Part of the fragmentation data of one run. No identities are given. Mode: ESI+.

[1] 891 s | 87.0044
<mz>77.002 82.979 84.014</mz>
<intensity>23.5 22.4 100.0</intensity>

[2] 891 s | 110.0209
<mz>77.999 86.006 87.004 95.013 96.010 97.010 98.015 99.013 99.949 105.014 106.015 110.020</mz>
<intensity>16.8 6.2 100.0 7.8 71.2 4.8 10.6 54.5 5.2 7.8 4.8 3.2</intensity>

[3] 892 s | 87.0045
<mz>77.002 82.981 84.015 87.003</mz>
<intensity>18.8 14.5 100.0 47.0</intensity>

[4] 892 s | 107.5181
<mz>75.011 78.001 82.981 84.015 86.007 87.006 88.953 93.021 95.013 96.013 98.017 100.908 102.028 105.012 105.030</mz>
<intensity>5.3 5.9 7.7 20.3 37.3 4.3 8.8 100.0 8.5 9.6 4.3 6.2 10.2 6.4 8.2</intensity>

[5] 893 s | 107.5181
<mz>76.998 82.981 84.018 85.944 86.007 87.000 88.950 93.022 94.013 95.011 95.993 96.004 97.977 105.029</mz>
<intensity>5.9 7.3 28.8 5.0 21.8 4.8 3.1 100.0 5.0 32.8 6.4 5.7 5.5 11.0</intensity>

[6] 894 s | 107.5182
<mz>75.010 84.014 85.004 86.007 87.003 93.021 95.011 97.992 101.954 102.027 105.035 105.937</mz>
<intensity>5.3 29.4 8.9 25.1 8.1 100.0 34.2 5.8 3.5 6.6 8.1 5.1</intensity>

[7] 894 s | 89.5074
<mz>78.000 86.006 87.005 88.005</mz>
<intensity>7.1 10.2 100.0 3.9</intensity>

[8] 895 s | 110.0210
<mz>77.999 86.008 87.004 95.011 96.010 98.017 99.013 105.016 108.020</mz>
<intensity>6.9 5.9 100.0 5.0 86.3 8.6 37.7 10.6 5.1</intensity>

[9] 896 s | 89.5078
<mz>78.000 86.009 87.005</mz>
<intensity>6.1 3.6 100.0</intensity>

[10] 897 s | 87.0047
<mz>76.931 77.000 77.938 77.997 84.959 87.004</mz>
<intensity>3.4 3.6 5.1 4.8 27.9 100.0</intensity>

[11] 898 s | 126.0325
<mz>78.033 80.048 84.960 90.948 93.018 102.972 107.053 111.996 113.028 114.968 116.973 121.957 124.040 124.090</mz>
<intensity>3.2 4.4 15.7 6.2 3.9 5.8 4.0 3.2 4.1 4.5 9.8 5.5 100.0 5.8</intensity>

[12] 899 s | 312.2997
<mz>84.960 93.068 97.064 97.105 139.151 163.153 174.896 213.006 245.051 247.242 247.261 248.900 264.254 265.262 266.913 284.117 284.912 286.930 289.903 292.925 293.961 312.299</mz>
<intensity>31.3 38.1 27.1 27.1 34.8 27.1 32.2 27.1 27.1 84.7 52.5 33.9 26.3 100.0 37.3 29.7 64.4 35.6 25.4 28.0 28.0 44.9</intensity>

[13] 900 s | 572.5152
<mz>131.012 182.899 335.198 337.215 339.857 349.960 400.989 405.450 426.716 447.024 507.983 526.144 526.509 526.922 527.002 527.143 527.537 531.507 535.833 536.514 537.028 543.494</mz>
<intensity>6.2 8.9 6.6 12.4 7.0 6.8 6.4 7.0 7.5 7.2 6.0 6.6 100.0 6.4 29.0 9.3 10.4 6.8 6.6 6.0 6.4 9.3</intensity>

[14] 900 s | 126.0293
<mz>78.034 80.048 82.065 83.070 84.013 84.938 84.961 96.045 97.006 97.044 97.994 99.020 110.977 113.964 116.972 118.971 122.027 124.041 124.088</mz>
<intensity>26.6 10.2 4.3 7.1 5.0 3.3 31.7 3.7 5.9 4.1 3.1 4.4 3.7 3.7 9.5 5.8 3.8 100.0 3.7</intensity>

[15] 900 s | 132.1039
<mz>74.935 86.096 87.007 87.099 90.906 90.948 93.023 96.003 98.008 104.014 110.916 112.010 112.031 113.965 114.021 114.967 118.971 119.036 121.036 122.014 128.034 132.101</mz>
<intensity>5.2 100.0 5.0 16.2 19.2 33.4 16.2 8.0 6.0 7.1 5.8 7.8 16.2 38.1 6.0 8.6 8.0 5.4 11.2 6.5 6.0 10.6</intensity>

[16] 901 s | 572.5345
<mz>131.004 150.016 163.116 289.093 337.211 339.218 343.215 385.808 404.478 421.976 435.102 451.480 481.728 519.712 524.240 526.517 526.930 527.006 535.508 539.891 540.991 550.004</mz>
<intensity>12.4 10.5 13.6 11.6 16.7 11.2 11.2 10.5 12.4 10.1 9.7 11.2 10.1 10.1 11.6 100.0 10.1 29.8 14.3 12.8 10.5 12.0</intensity>

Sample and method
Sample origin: Mus musculus
Acquired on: maXis
Preparation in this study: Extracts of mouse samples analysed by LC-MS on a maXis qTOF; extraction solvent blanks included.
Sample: genotype: Cd8a knockout; model: MUP-uPA
Project: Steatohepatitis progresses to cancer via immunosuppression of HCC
